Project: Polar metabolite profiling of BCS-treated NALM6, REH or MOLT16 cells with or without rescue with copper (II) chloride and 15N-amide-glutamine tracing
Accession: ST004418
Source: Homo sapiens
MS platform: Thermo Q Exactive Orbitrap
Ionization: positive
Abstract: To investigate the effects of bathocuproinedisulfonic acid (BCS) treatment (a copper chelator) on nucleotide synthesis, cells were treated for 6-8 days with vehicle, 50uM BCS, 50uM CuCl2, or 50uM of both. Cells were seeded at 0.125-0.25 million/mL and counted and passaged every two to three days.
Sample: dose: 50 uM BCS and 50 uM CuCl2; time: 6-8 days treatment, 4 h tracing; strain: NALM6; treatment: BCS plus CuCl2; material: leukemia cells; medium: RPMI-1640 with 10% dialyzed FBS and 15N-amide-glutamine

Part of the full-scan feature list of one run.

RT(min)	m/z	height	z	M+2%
14.02	163.076	5.6e4	-	-
14.02	91.054	5.6e4	-	-
14.02	621.063	5.0e4	-	-
14.04	157.170	1.3e5	-	-
14.04	827.919	1.2e5	-	-
14.04	155.048	6.9e4	-	-
14.04	410.003	6.6e4	-	-
14.04	295.210	5.1e4	-	-
14.07	154.124	2.2e5	-	-
14.07	136.100	1.3e5	-	-
14.07	90.095	1.3e5	-	-
14.07	291.033	5.5e4	-	-
14.09	129.102	1.1e5	-	-
14.09	403.995	6.4e4	-	-
14.09	714.806	6.3e4	-	-
14.09	154.130	6.2e4	-	-
14.09	408.056	5.2e4	-	-
14.12	403.046	8.5e4	-	-
14.12	191.077	6.8e4	-	-
14.14	199.091	1.5e5	-	-
14.17	177.109	1.3e5	-	-
14.17	710.789	5.2e4	-	-
14.35	255.008	5.5e4	-	-
14.38	443.094	1.0e5	-	-
14.40	70.065	1.3e5	-	-
14.43	448.049	5.8e4	-	-
14.48	371.020	1.2e5	-	-
14.48	185.118	8.9e4	-	-
14.50	366.065	2.2e5	1	-
14.50	828.253	9.6e4	-	-
14.50	349.038	8.3e4	-	-
14.50	175.104	7.0e4	-	-
14.53	393.002	8.2e4	-	-
14.55	175.111	4.5e5	-	-
14.55	177.123	2.0e5	-	-
14.55	251.185	1.0e5	-	-
14.55	284.294	5.2e4	-	-
14.58	70.065	3.4e5	-	-
14.58	175.129	1.8e5	-	-
14.58	253.096	1.5e5	-	-
